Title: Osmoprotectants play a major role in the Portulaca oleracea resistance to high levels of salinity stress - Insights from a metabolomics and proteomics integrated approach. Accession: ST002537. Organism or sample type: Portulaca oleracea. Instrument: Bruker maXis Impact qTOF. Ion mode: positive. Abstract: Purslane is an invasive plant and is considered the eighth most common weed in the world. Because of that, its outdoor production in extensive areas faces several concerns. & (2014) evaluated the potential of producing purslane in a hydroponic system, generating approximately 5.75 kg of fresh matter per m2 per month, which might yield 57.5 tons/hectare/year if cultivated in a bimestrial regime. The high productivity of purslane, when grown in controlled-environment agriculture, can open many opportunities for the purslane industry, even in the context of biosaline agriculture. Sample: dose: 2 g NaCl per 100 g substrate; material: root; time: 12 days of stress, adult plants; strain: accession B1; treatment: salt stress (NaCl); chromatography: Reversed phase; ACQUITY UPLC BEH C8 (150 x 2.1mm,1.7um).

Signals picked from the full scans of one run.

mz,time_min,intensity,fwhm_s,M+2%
323.1,14.63,3.6e3,5,-
397.4,14.63,3.1e3,4,-
894.8,14.65,3.7e3,2,-
397.4,14.69,3.1e3,3,-
371.3,14.72,3.0e3,2,-
694.6,14.77,3.7e3,16,-
715.6,14.81,5.8e3,34,-
397.4,14.82,3.8e3,7,-
371.3,14.83,3.8e3,2,-
716.6,14.84,3.7e3,27,-
371.3,14.85,3.1e3,5,-
397.4,14.87,3.6e3,3,-
699.6,14.87,3.4e3,36,-
694.6,14.91,3.5e3,4,-
397.4,14.94,4.7e3,4,-
323.1,14.94,3.4e3,6,-
694.6,14.98,3.3e3,21,-
547.4,14.99,7.9e3,74,-
323.1,15.01,4.1e3,2,-
305.1,15.08,7.2e3,23,-
397.4,15.09,3.1e3,2,-
371.3,15.13,3.6e3,4,-
371.3,15.20,3.6e3,4,-
875.7,15.28,4.6e3,4,-
371.3,15.33,3.4e3,9,-
870.8,15.38,1.7e4,12,26
891.7,15.38,1.0e4,12,-
875.7,15.40,4.9e3,7,28
323.1,15.40,3.9e3,10,-
917.7,15.43,4.0e3,13,-
896.8,15.43,6.6e3,13,-
371.3,15.45,3.7e3,5,-
305.1,15.47,6.6e3,14,-
897.8,15.47,3.8e3,6,24
307.2,15.47,2.6e3,14,-
294.9,15.52,2.9e3,9,-
323.1,15.53,3.5e3,3,-
305.1,15.54,6.1e3,2,-
371.3,15.55,3.7e3,6,-
289.2,15.56,2.8e3,39,-
